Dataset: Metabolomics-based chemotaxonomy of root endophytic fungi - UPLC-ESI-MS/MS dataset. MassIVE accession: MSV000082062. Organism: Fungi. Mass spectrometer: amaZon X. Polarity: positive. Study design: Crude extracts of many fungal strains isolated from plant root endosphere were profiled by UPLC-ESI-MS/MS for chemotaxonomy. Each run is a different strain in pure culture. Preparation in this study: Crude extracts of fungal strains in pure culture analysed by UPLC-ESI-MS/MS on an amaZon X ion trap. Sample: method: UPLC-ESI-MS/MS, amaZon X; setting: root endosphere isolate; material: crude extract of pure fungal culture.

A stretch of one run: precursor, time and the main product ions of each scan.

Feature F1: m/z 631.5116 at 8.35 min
strong (>30%): 613.0970
medium (5-30%): 287.0126 409.0503 573.0923 595.0830 596.1537 597.1191 612.0681 614.1071 615.1572

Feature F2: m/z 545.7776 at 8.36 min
strong (>30%): 526.9642 527.9572
medium (5-30%): 469.9856 483.0035 499.0098 500.0242 501.0428 517.0336 528.9333
weak (<5%): 503.0189

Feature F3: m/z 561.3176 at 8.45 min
strong (>30%): 481.0375 496.9986 499.0299 542.9629
medium (5-30%): 272.9477 471.0512 481.9918 514.9764 524.9794 543.9547

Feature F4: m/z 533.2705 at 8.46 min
strong (>30%): 514.9958 515.9750
medium (5-30%): 453.0498 469.0288 489.0216 497.0155 516.9976
weak (<5%): 454.0517 470.0263 471.0353

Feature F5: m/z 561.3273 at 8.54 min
strong (>30%): 481.0129 497.0015 498.9914 542.9666 543.9982
medium (5-30%): 471.0335 500.0184 515.0145 525.0142 545.0338

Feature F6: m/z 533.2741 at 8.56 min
strong (>30%): 514.9880 515.9650
medium (5-30%): 453.0469 469.0035 496.9932 517.0115
weak (<5%): 470.0433 471.0234 489.0404 498.0423

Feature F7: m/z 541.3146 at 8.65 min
strong (>30%): 498.9935 499.9720 512.9871
medium (5-30%): 484.9821 485.9923 498.0444 500.9810 513.9911 514.9937 525.9688

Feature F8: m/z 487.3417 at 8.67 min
strong (>30%): 415.1208 429.0359 451.1556 466.4087 468.2719 469.1788 470.2785
medium (5-30%): 170.0634 416.1330 440.9885

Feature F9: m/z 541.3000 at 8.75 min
strong (>30%): 498.9843 499.9732 512.9772
medium (5-30%): 485.0092 486.0058 498.0025 501.0500 513.9678 525.9376
weak (<5%): 515.0139

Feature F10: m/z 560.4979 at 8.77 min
strong (>30%): 499.0144 514.9528 524.9650 526.9585 540.9767 542.9818 544.0207 558.9452
medium (5-30%): 480.9870 496.9373

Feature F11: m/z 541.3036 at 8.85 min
strong (>30%): 498.9806 512.9760
medium (5-30%): 485.0373 485.9875 497.9940 499.9631 513.9479 514.9706 525.9194
weak (<5%): 500.9559

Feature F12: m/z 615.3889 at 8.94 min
strong (>30%): 597.0923 598.0555 599.1256
medium (5-30%): 201.0794 287.0499 381.0562 397.0099 579.1150 581.1295 596.0565

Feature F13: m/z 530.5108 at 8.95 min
strong (>30%): 467.0489 485.0081 486.0067 512.9931
medium (5-30%): 468.0197 487.0002 494.9945 501.0154 511.1217 513.9335

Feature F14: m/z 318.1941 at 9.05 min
strong (>30%): 282.2631 300.2487
medium (5-30%): 120.1061 265.2267 270.2634 283.2666 301.2245
weak (<5%): 121.1095 252.2226 264.2057

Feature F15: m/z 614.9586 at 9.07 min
strong (>30%): 595.1023 596.1179 597.0895
medium (5-30%): 201.1515 539.0852 577.1272 579.0912 585.1235 598.0768 599.1246

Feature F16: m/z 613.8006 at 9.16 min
strong (>30%): 595.1211 596.1010 597.1011
medium (5-30%): 201.1117 409.0090 553.1407 557.1158 577.0499 578.1079 579.1251

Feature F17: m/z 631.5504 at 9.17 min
strong (>30%): 595.1417 613.0931 614.0892
medium (5-30%): 397.0307 573.0894 577.1179 596.0960 597.0992 612.1507 615.1034

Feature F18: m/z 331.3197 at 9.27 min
strong (>30%): 295.1678 313.1608
medium (5-30%): 187.1228 189.1709 191.1531 221.0808 277.1867 296.1813 314.1816
weak (<5%): 285.2072

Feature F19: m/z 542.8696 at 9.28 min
strong (>30%): 498.9984 512.9925 522.9877 524.9443 525.9649 526.9977
medium (5-30%): 485.0195 500.0081 514.0182 523.9998

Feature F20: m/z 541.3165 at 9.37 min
strong (>30%): 498.9824 499.9818 512.9722 513.9559
medium (5-30%): 485.0178 486.0531 497.9763 501.0373 522.9519 525.9844

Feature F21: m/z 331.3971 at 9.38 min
strong (>30%): 295.1331 313.1528
medium (5-30%): 189.1272 191.0996 253.1315 257.0876 296.1910 314.1198
weak (<5%): 201.1343 225.1459

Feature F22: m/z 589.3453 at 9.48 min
strong (>30%): 571.0403 571.9926
medium (5-30%): 557.0192 558.0042 573.0350
weak (<5%): 243.1206 298.9963 543.0506 545.0869 561.0642

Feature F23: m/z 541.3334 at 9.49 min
strong (>30%): 484.9853 498.9919 499.9672 512.9891 513.9862 522.9652 524.9440
medium (5-30%): 497.0136 507.0051 523.9694

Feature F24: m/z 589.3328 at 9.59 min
strong (>30%): 571.0150 572.0200
medium (5-30%): 556.9693 558.0110 570.1849 573.0090
weak (<5%): 298.9756 543.0035 544.0352 545.0535

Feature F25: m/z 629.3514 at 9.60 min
strong (>30%): 593.0752 611.0906 612.0591
medium (5-30%): 397.0150 553.0632 565.1083 571.0732 583.0995 594.0914 613.0430

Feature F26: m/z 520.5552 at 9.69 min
strong (>30%): 184.0352 502.2770
medium (5-30%): 503.2608
weak (<5%): 184.9932 331.0556 332.3495 338.1157 476.9906 504.2250 510.5851

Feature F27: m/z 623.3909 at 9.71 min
strong (>30%): 369.0642 423.1720 477.2020 495.1863 551.1056 569.1708 570.1904
medium (5-30%): 552.1786 589.0034 605.1423

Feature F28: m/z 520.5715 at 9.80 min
strong (>30%): 184.0403 502.2763
medium (5-30%): 410.0461 503.2590
weak (<5%): 458.2512 475.0852 485.2527 504.2452

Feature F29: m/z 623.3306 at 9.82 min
strong (>30%): 274.9656 276.0136 423.1523 457.4518 477.2250 551.1655 569.1602 603.9707 604.1943 605.1505

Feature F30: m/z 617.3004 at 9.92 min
strong (>30%): 581.1375 599.1331
medium (5-30%): 286.9763 319.1815 411.0227 424.9961 597.1561 598.1306 600.1082 601.1674

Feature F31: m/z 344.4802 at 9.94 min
strong (>30%): 155.0685 203.1201 240.1744 241.1742 243.1331 267.1774 285.1232 300.2520 311.1284 326.1109

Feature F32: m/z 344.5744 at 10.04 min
strong (>30%): 102.1039 120.0919 300.3238
medium (5-30%): 244.9092 282.2894 301.3206 309.2002 334.1799
weak (<5%): 152.9254 301.1533

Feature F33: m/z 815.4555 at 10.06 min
strong (>30%): 797.0939 798.0693
medium (5-30%): 506.0450 507.0445 524.0514 525.1189 779.0825 780.0742 796.0861 799.0755

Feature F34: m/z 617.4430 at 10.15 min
strong (>30%): 581.1302 599.1042
medium (5-30%): 203.1789 385.0289 409.0204 413.0461 563.1674 582.1437 600.1174 601.1604

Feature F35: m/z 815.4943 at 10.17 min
strong (>30%): 524.0810 797.0777 798.0231
medium (5-30%): 506.0672 507.0356 525.0704 779.0652 780.0267 796.0366 798.9802

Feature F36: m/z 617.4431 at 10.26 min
strong (>30%): 581.1356 599.1158 600.1302
medium (5-30%): 203.1500 408.9911 413.0180 563.1257 583.1718 598.0553 601.1478

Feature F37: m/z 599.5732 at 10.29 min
strong (>30%): 563.1873 581.1322 582.1772 583.1675
medium (5-30%): 335.0334 351.0220 353.0880 393.0189 564.1588 580.1278

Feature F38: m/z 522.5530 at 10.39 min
strong (>30%): 184.0283 504.2602
medium (5-30%): 185.0290 505.2494 506.3840
weak (<5%): 267.1656 297.3347 411.0291 483.2690 485.2184

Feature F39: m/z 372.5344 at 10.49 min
strong (>30%): 116.1251 282.2611 300.2738 354.3045
medium (5-30%): 117.1599 301.2686 336.2521 355.2993
weak (<5%): 283.1361 302.2009

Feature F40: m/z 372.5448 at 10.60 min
strong (>30%): 116.1362 282.2201 283.2438 300.2694 354.2791
medium (5-30%): 117.0965 301.2902 336.3141 355.2789
weak (<5%): 284.3392

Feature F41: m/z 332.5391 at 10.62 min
strong (>30%): 295.1583 313.1543
medium (5-30%): 189.1291 191.1745 277.1750 296.1663 314.1419
weak (<5%): 187.1373 201.1339 221.1197

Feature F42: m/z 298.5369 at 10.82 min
strong (>30%): 180.0765 183.0805 279.1368 280.1251
medium (5-30%): 135.0715 163.2096 174.1470 193.9906 278.0900 278.7719

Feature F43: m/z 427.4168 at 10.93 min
strong (>30%): 339.1916 409.2460
medium (5-30%): 123.1385 261.0965 269.1645 271.0776 283.1504 285.1538 287.1358 410.2564

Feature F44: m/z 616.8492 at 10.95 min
strong (>30%): 453.0481 479.0587 597.1078
medium (5-30%): 201.1599 421.0209 454.0403 480.0491 579.0831 598.1064 599.1392

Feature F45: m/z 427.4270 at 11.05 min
strong (>30%): 283.1284 285.1246 408.2829 409.2375
medium (5-30%): 147.1081 261.1199 284.1330 309.2430 407.2487 410.2825

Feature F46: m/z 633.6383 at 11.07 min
strong (>30%): 597.1377 615.1320 616.0707
medium (5-30%): 453.0540 515.1300 579.0935 598.0815 599.1487 617.1259
weak (<5%): 427.0844

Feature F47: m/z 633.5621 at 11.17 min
strong (>30%): 579.1216 597.1118 598.1326 615.1119
medium (5-30%): 397.0276 409.0104 489.0688 580.1360 614.1306 616.0857

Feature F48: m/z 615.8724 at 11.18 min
strong (>30%): 203.2011 579.1275 597.1180 598.1187 599.1154
medium (5-30%): 201.1473 383.0415 397.0294 569.1456 581.1202

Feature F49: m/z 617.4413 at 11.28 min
strong (>30%): 581.1293 599.1392
medium (5-30%): 201.1526 203.1507 379.0552 397.0389 415.0476 563.1416 582.1125 600.0856

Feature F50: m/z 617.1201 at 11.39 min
strong (>30%): 203.1862 563.1871 581.0995 597.1454 598.1687 599.1082 600.1584
medium (5-30%): 379.0360 397.0135 582.1021

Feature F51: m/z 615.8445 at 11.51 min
strong (>30%): 445.1845 581.1847 596.0764 597.0597 597.2985 598.1119 599.1281
medium (5-30%): 397.0616 405.0814 409.0130

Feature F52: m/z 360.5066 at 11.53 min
strong (>30%): 268.3069
medium (5-30%): 189.0427 262.0025 269.0996 303.2111 309.3345 324.0905 341.1847 342.0847 342.8916

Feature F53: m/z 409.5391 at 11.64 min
strong (>30%): 213.0730 267.1317 309.1342 321.1353
medium (5-30%): 251.1779 263.1859 265.1625 268.1297 310.1327 391.2614

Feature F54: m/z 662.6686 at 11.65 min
strong (>30%): 336.1363 449.2358 549.2150
medium (5-30%): 218.0602 337.1371 354.1504 450.2086 550.2194 551.2244
weak (<5%): 467.2121

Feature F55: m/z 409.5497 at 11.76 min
strong (>30%): 213.0887 267.1046 309.1315 321.1569 334.1003 335.1053 391.2128
medium (5-30%): 265.1396 268.1456 295.2028

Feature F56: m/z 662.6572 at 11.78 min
strong (>30%): 336.1365 495.1621 549.2108 551.2401 607.2593
medium (5-30%): 337.1159 449.1996 550.1938 552.2080 643.1396

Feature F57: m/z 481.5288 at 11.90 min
strong (>30%): 283.0899 355.1959 463.2753 465.2168
medium (5-30%): 176.9835 356.1642 372.1521 445.1510 462.2684 464.3036

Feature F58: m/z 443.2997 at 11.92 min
strong (>30%): 409.2344 423.2290 424.2421 425.2411 426.1062
medium (5-30%): 189.0588 381.2436 382.1962 407.3634 427.0601

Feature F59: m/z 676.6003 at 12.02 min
strong (>30%): 336.1403 350.0919 463.2017 549.1970 563.2489
medium (5-30%): 218.0784 337.1098 351.1196 449.2095 564.2015

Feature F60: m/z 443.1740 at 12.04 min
strong (>30%): 423.2509 425.3054
medium (5-30%): 139.1047 219.0847 301.2288 315.0001 395.1686 405.1638 424.3153 426.1141

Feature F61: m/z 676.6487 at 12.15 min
strong (>30%): 336.1425 350.1536 463.2042 549.1938 563.2152
medium (5-30%): 218.0896 337.1439 449.1800 550.2088 564.2145

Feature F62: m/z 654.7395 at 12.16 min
strong (>30%): 196.1081 210.0937 541.1821
medium (5-30%): 197.1009 211.0712 214.0688 228.1153 441.2361 527.2177 626.1875

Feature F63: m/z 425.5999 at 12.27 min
strong (>30%): 407.2249
medium (5-30%): 189.0596 231.1274 379.2583 389.2242 397.2514 408.2050
weak (<5%): 301.1470 337.1824 355.1561

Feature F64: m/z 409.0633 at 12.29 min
strong (>30%): 351.1683 361.2223 379.2516 389.2136 390.2008
medium (5-30%): 231.1233 269.1358 321.1926 323.1791 349.2074

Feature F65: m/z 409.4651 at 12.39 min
strong (>30%): 211.1010 269.1498
medium (5-30%): 212.0945 225.1007 251.1662 253.0694 267.1140 270.2036 285.1343 391.2857

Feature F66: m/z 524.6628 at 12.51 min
strong (>30%): 313.2596 359.1819 360.1702
medium (5-30%): 314.2859 331.2254 358.1942 359.6605 361.1963 387.1843 479.1451

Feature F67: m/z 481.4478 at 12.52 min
strong (>30%): 355.1429
medium (5-30%): 356.1676 407.0835 462.1717 463.1530
weak (<5%): 283.1208 388.9872 389.1915 453.2908 464.3065

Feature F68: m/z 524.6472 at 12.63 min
strong (>30%): 313.2332 327.1678 359.1663 479.1877 508.2072
medium (5-30%): 283.1780 375.2888 480.0742 505.0923 507.1140

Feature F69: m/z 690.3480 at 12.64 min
strong (>30%): 336.1025 350.1312 563.2312 577.2885
medium (5-30%): 232.0834 337.0811 351.1718 463.1590 564.2107 578.2469

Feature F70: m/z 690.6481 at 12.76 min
strong (>30%): 336.1333 350.1265 451.2478 452.3167 563.1801 564.1874 577.2626 653.1545 671.2208 673.1794

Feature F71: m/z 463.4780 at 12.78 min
strong (>30%): 355.1560 444.2984 445.2870 447.2163
medium (5-30%): 132.9906 255.1518 337.0883 338.1870 418.2122 441.9960

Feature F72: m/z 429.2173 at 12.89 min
strong (>30%): 285.1526 393.2560 409.2460 410.2755 411.2926
medium (5-30%): 286.1281 303.1244 383.2866 391.2499 412.3196

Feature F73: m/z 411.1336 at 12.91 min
strong (>30%): 267.1135 284.1605 285.1526 365.2318 391.2525 392.2490 393.2335
medium (5-30%): 223.0844 265.1033 283.1531

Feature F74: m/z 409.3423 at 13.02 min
strong (>30%): 223.0738 265.1240 267.1164 284.1552 285.1743 365.2950 391.2170 392.3162
medium (5-30%): 283.1611 321.0855

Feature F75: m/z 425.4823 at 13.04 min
strong (>30%): 407.2718 408.2588
medium (5-30%): 185.0941 244.0997 265.1227 283.0829 379.3271 380.2987 406.2341 409.2608

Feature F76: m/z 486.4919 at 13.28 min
strong (>30%): 315.1309 394.4232
medium (5-30%): 212.1227 240.1845 316.2504 395.4456 441.1591 468.4199 469.2809 470.3249

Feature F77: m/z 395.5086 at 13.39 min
strong (>30%): 134.0545 268.1035 269.0767 311.1837 377.2224
medium (5-30%): 251.0283 293.1217 354.2521 372.8454 376.2862

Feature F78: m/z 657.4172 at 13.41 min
strong (>30%): 331.1047 375.1798 637.3857 638.4390 640.1862
medium (5-30%): 376.0896 621.3704 639.3348 641.3259 655.3629

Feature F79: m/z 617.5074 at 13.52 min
strong (>30%): 581.1289 599.1367 600.0920
medium (5-30%): 203.1505 453.0497 479.0478 507.0631 535.0791 563.1343 582.1311

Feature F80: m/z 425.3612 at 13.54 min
strong (>30%): 407.2409 408.2734
medium (5-30%): 173.0261 197.0845 239.1028 379.2014 391.1897 405.3517 406.1886 409.2613

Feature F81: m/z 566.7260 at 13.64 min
strong (>30%): 341.2719 387.2231 387.7281 388.2317
medium (5-30%): 342.2650 388.7434 389.2120 415.1561 507.1947
weak (<5%): 509.2650

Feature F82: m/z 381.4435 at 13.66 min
strong (>30%): 198.1158 219.2094 293.1154 313.2449 321.2666 340.1793 341.0219 345.2408 361.1156 363.2460

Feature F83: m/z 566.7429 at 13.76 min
strong (>30%): 551.3415
medium (5-30%): 327.1307 341.2837 357.1490 387.2086 387.7391 388.2058
weak (<5%): 313.2158 388.6797 507.2086

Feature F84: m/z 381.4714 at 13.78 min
strong (>30%): 338.3303 339.1033 357.9672 363.2528 364.8040 368.3560
medium (5-30%): 106.9906 199.0030 363.7785 364.2637

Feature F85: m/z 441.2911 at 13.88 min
strong (>30%): 187.0699 191.1428 203.1004 235.0928 259.2264 301.1785 315.1388 369.2111 421.3034 423.3170

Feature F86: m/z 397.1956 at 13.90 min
strong (>30%): 269.1955 311.1661 377.2764 378.2512
medium (5-30%): 251.0396 271.1200 293.1450 307.1816 312.1448 325.2124

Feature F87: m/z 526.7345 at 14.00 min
strong (>30%): 270.2376
medium (5-30%): 271.2463 282.2638 300.2349 508.4112
weak (<5%): 272.2422 283.2040 301.2560

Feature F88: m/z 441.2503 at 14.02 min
strong (>30%): 198.0067 201.1418 216.0236 331.1816 345.1601 369.2651 421.2298 422.3390 423.2593
medium (5-30%): 407.2482

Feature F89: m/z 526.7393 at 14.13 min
strong (>30%): 270.2506
medium (5-30%): 271.2825 282.2482 300.2020 327.1292
weak (<5%): 283.3007 393.2190 508.4014 509.4334 510.2539

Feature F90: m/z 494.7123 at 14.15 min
strong (>30%): 270.2430 298.3010
medium (5-30%): 242.2947 271.1941 283.0805 367.3271 433.0844 453.3627 473.7100 487.0652

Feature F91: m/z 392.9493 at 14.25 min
strong (>30%): 149.0002 279.0013
medium (5-30%): 113.0477 150.0338 166.9998 279.8243 281.1310
weak (<5%): 280.1029 317.1020 376.2964

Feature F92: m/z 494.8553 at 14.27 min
strong (>30%): 255.1282 283.0914 406.2628 451.2850 453.3293 454.6787 477.3385 478.4636 479.1466 479.3641

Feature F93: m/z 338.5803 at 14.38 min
strong (>30%): 303.2819 321.2577
medium (5-30%): 135.1087 137.1211 149.0761 163.1643 177.1454 191.0795 304.2822 322.2625

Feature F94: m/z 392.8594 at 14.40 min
strong (>30%): 148.9839 268.1295 279.0186
medium (5-30%): 113.1353 166.9930 260.9765 265.1491 267.1454 269.1227 335.1831

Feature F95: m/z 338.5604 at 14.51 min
strong (>30%): 303.2438 321.2552
medium (5-30%): 121.1168 149.1271 163.1174 191.2424 282.3191 296.2867 304.2057 322.2245

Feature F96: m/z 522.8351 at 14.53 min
strong (>30%): 270.3057 298.3396
medium (5-30%): 151.1096 255.0635 296.2709 299.3694 363.2093 465.2974 498.1783 503.3416

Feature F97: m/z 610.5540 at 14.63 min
strong (>30%): 355.0010
medium (5-30%): 268.9252 269.9557 355.9906 356.9579
weak (<5%): 270.9118 284.9255 285.9711 371.0323 375.0551

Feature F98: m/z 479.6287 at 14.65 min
strong (>30%): 197.0688
medium (5-30%): 155.0915 163.1155 247.2720 350.6712 394.2720 458.6609 459.1899 460.2476 463.3332

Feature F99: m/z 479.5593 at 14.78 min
strong (>30%): 197.0236 238.8675 239.1216 265.2437 457.7443 458.2861 458.7506 460.3951 463.2172
medium (5-30%): 460.1145

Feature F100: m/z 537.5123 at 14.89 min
strong (>30%): 255.1192
medium (5-30%): 197.0252 213.0148 256.1832 491.3504
weak (<5%): 257.1654 325.1875 469.0849 492.2403 492.4259
